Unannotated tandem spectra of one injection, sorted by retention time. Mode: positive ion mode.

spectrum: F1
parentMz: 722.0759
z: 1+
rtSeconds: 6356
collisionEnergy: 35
x: [606.378, 616.176, 649.915, 652.627, 676.759, 677.892, 681.779, 685.807, 705.037, 714.194]
relInt: [524, 467, 437, 583, 704, 496, 378, 722, 699, 999]

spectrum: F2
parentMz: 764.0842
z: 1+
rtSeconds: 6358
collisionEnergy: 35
x: [485.990, 569.088, 572.102, 600.031, 636.833, 674.180, 699.862, 704.051, 720.906]
relInt: [21, 31, 94, 54, 21, 72, 26, 999, 21]

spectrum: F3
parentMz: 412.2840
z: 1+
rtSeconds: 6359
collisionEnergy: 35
x: [159.012, 319.280, 330.243, 337.372, 366.213, 367.975, 384.043, 394.155, 395.127, 396.889]
relInt: [99, 222, 89, 999, 204, 89, 108, 517, 443, 119]

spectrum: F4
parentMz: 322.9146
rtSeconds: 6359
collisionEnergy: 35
x: [263.038, 263.886, 277.127, 278.755, 291.309, 293.358, 295.122, 301.768, 304.302, 305.034]
relInt: [86, 92, 69, 261, 61, 74, 119, 111, 351, 999]

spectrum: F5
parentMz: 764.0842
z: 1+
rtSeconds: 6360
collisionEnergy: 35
x: [426.285, 486.239, 572.058, 573.103, 645.863, 675.457, 703.994, 705.079, 722.307, 737.653]
relInt: [49, 55, 125, 94, 51, 97, 999, 779, 71, 72]

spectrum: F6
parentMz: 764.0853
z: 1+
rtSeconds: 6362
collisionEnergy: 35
x: [438.427, 501.601, 508.480, 571.990, 573.170, 651.500, 673.972, 681.279, 704.140, 742.878]
relInt: [26, 25, 26, 92, 26, 28, 25, 49, 999, 28]

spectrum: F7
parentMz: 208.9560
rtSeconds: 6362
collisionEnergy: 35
x: [164.942, 167.003, 190.857, 192.981, 194.079]
relInt: [32, 31, 999, 113, 23]

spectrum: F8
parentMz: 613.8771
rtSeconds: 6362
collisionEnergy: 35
x: [357.031, 508.046, 523.717, 554.250, 572.344, 574.621, 581.601, 587.338, 595.637, 604.732]
relInt: [670, 475, 774, 602, 752, 799, 524, 450, 999, 795]

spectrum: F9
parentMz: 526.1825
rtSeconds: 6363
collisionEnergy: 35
x: [416.165, 423.217, 479.749, 481.926, 483.248, 503.478, 506.817, 507.839, 508.765, 516.900]
relInt: [256, 218, 233, 328, 182, 181, 194, 927, 180, 999]

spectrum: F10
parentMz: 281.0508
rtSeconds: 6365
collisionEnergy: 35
x: [249.063, 262.980, 265.012]
relInt: [59, 62, 999]

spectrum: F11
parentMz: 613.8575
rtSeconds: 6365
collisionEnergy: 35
x: [489.897, 526.755, 540.065, 554.639, 572.029, 574.315, 587.705, 590.674, 596.025, 598.832]
relInt: [775, 626, 915, 875, 550, 999, 587, 598, 663, 552]

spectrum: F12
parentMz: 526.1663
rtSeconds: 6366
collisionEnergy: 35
x: [294.169, 375.919, 445.923, 465.902, 467.857, 492.066, 495.203, 507.797, 508.676, 511.314]
relInt: [512, 361, 398, 398, 488, 687, 831, 999, 548, 698]

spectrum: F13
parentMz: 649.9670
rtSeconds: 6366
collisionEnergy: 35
x: [530.347, 545.861, 565.178, 584.610, 616.452, 617.293, 622.382, 629.740, 631.889, 636.127]
relInt: [214, 250, 323, 467, 213, 321, 376, 449, 999, 251]

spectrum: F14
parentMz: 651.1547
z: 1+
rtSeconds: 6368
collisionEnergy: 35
x: [271.123, 416.326, 433.151, 519.223, 548.626, 552.430, 594.684, 619.281, 633.169, 636.871]
relInt: [999, 21, 65, 602, 28, 28, 27, 34, 83, 29]

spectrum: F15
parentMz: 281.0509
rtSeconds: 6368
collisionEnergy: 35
x: [248.986, 263.019, 265.004, 266.180]
relInt: [59, 48, 999, 21]

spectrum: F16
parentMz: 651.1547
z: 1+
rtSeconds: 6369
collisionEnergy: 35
x: [271.052, 272.216, 392.279, 433.131, 518.798, 520.149, 563.957, 566.146, 635.333, 641.988]
relInt: [599, 410, 110, 212, 156, 999, 118, 330, 126, 248]

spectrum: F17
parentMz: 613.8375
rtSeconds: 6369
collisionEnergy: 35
x: [435.426, 485.228, 525.809, 540.996, 553.444, 582.477, 595.701, 596.449, 599.735, 604.474]
relInt: [223, 353, 466, 316, 242, 360, 999, 340, 749, 358]

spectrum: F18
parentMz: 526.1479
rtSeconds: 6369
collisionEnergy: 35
x: [272.332, 383.122, 421.929, 438.872, 475.533, 492.378, 498.892, 507.818, 518.964]
relInt: [616, 669, 723, 565, 772, 563, 513, 999, 772]

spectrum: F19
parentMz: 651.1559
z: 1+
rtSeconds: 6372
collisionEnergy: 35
x: [271.141, 433.377, 509.085, 519.288, 562.496, 569.125, 603.156, 609.421, 613.513, 632.883]
relInt: [999, 36, 49, 919, 39, 30, 37, 66, 77, 92]

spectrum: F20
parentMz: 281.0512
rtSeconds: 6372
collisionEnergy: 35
x: [249.024, 262.947, 265.036, 266.066]
relInt: [72, 64, 999, 20]

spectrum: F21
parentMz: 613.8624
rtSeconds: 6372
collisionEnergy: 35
x: [536.134, 539.902, 556.294, 560.428, 570.008, 577.290, 592.332, 595.385, 596.261, 598.323]
relInt: [989, 999, 454, 700, 578, 454, 578, 761, 485, 490]

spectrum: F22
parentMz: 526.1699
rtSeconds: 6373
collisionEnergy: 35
x: [271.106, 316.762, 466.208, 468.986, 480.331, 483.362, 497.975, 505.596, 509.195, 514.370]
relInt: [355, 436, 355, 752, 355, 428, 427, 356, 999, 432]

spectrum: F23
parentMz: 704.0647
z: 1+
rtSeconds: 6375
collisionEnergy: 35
x: [271.070, 383.985, 426.100, 486.082, 503.750, 554.121, 571.846, 628.145, 673.894, 681.309]
relInt: [280, 251, 336, 785, 261, 231, 832, 244, 999, 395]

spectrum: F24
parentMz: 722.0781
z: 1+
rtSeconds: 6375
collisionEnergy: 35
x: [579.198, 612.718, 661.168, 674.739, 676.613, 678.889, 686.513, 698.708, 703.982, 709.981]
relInt: [664, 738, 477, 711, 587, 626, 999, 443, 915, 440]

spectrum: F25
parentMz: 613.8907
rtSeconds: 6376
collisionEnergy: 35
x: [485.987, 523.768, 554.189, 569.716, 572.419, 578.132, 583.124, 590.705, 595.016, 604.902]
relInt: [312, 207, 458, 999, 376, 247, 227, 395, 705, 787]

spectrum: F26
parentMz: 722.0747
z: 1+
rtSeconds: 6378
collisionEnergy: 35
x: [634.308, 656.817, 669.879, 676.147, 678.579, 681.007, 686.843, 695.365, 701.332]
relInt: [257, 574, 164, 423, 259, 495, 220, 201, 999]

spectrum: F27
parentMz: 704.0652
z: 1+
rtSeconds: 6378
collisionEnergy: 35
x: [342.180, 425.936, 486.113, 554.061, 572.168, 643.351, 660.159, 674.008, 685.956, 694.755]
relInt: [207, 567, 421, 393, 999, 174, 176, 506, 237, 240]

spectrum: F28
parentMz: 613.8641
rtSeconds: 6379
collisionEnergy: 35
x: [523.363, 525.671, 539.295, 569.879, 572.418, 578.130, 583.608, 595.592, 603.210, 604.388]
relInt: [243, 354, 263, 331, 245, 262, 549, 331, 641, 999]

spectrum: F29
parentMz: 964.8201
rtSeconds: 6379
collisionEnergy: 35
x: [852.741, 855.964, 906.394, 938.476]
relInt: [413, 262, 222, 999]

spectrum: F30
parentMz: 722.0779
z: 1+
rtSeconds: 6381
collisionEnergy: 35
x: [423.228, 631.680, 677.412, 680.858, 689.720, 691.798, 703.518]
relInt: [373, 656, 721, 624, 999, 683, 529]

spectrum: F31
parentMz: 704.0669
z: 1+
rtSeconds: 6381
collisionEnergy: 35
x: [366.066, 384.244, 485.815, 487.018, 567.095, 572.403, 600.169, 656.035, 673.912, 686.232]
relInt: [272, 214, 299, 244, 229, 185, 214, 301, 588, 999]

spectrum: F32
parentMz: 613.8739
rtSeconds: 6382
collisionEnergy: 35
x: [482.154, 486.200, 523.982, 546.596, 549.541, 550.524, 559.114, 567.824, 571.452, 595.991]
relInt: [440, 292, 965, 647, 676, 380, 905, 410, 999, 499]

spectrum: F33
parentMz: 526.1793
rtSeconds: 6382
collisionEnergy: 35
x: [272.338, 391.899, 417.984, 447.828, 451.734, 463.775, 469.491, 479.758, 483.748, 508.090]
relInt: [267, 220, 350, 250, 289, 183, 222, 946, 272, 999]

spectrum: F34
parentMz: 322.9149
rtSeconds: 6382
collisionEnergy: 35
x: [143.013, 157.075, 262.201, 263.238, 263.917, 278.251, 279.012, 283.015, 304.934, 313.869]
relInt: [35, 35, 48, 35, 39, 100, 35, 32, 999, 122]

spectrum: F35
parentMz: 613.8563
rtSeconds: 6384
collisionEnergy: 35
x: [486.316, 547.685, 550.243, 553.706, 562.687, 568.050, 577.170, 591.493, 596.481, 604.940]
relInt: [331, 567, 666, 398, 999, 464, 466, 499, 465, 399]

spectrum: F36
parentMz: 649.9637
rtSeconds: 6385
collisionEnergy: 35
x: [541.920, 552.046, 578.248, 592.116, 603.792, 608.067, 613.877, 632.322, 633.312, 640.359]
relInt: [437, 396, 357, 397, 437, 397, 557, 980, 999, 478]

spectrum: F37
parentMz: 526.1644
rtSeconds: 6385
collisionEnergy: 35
x: [352.328, 375.887, 392.026, 467.080, 482.788, 498.944, 504.722, 507.796, 508.863, 511.058]
relInt: [614, 389, 445, 333, 578, 444, 387, 999, 389, 417]

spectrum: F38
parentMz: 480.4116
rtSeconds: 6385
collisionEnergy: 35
x: [376.817, 389.901, 414.005, 434.221, 437.527, 438.956, 439.810, 443.544, 450.859, 452.867]
relInt: [233, 479, 358, 247, 247, 999, 246, 276, 247, 203]

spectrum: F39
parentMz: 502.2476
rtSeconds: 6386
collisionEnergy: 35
x: [403.215, 441.044, 442.707, 445.955, 455.858, 462.056, 472.325, 483.348, 484.432, 493.717]
relInt: [290, 468, 198, 235, 217, 235, 381, 474, 999, 584]

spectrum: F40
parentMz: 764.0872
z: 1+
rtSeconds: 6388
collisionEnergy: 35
x: [572.012, 648.204, 704.142, 715.326, 717.867, 725.557, 733.233, 742.641, 745.025, 745.724]
relInt: [87, 113, 999, 150, 160, 154, 227, 207, 73, 193]

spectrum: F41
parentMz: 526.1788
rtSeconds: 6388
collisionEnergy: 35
x: [265.766, 272.913, 423.977, 480.001, 517.403]
relInt: [548, 699, 999, 699, 598]

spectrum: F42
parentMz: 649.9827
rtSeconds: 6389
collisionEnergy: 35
x: [271.208, 503.946, 547.774, 604.950, 631.467]
relInt: [999, 738, 846, 471, 950]

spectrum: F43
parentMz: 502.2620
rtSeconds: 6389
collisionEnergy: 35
x: [421.972, 437.505, 456.039, 458.925, 470.200, 480.521, 483.960, 484.844, 488.904, 493.233]
relInt: [284, 284, 547, 994, 403, 212, 588, 236, 428, 999]

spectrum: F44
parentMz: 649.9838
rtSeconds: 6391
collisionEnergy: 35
x: [509.455, 549.949, 605.647, 626.952, 636.455]
relInt: [320, 501, 999, 320, 970]

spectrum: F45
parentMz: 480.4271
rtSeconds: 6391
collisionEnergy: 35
x: [363.752, 400.774, 406.856, 408.249, 420.905, 442.007, 444.755, 457.470, 461.939, 470.959]
relInt: [483, 391, 482, 361, 483, 999, 574, 482, 393, 690]

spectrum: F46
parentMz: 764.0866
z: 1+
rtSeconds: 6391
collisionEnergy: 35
x: [756.217]
relInt: [999]

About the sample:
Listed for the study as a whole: Petroselinum crispum, blank sample
MS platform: LTQ-FT (Thermo Fisher Scientific)
Sample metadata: treatment: cultivation shelf grown; tissue: shoot; cultivar: Paramount; organism: Petroselinum crispum
Dataset: LC-MS analysis of parsley
Repository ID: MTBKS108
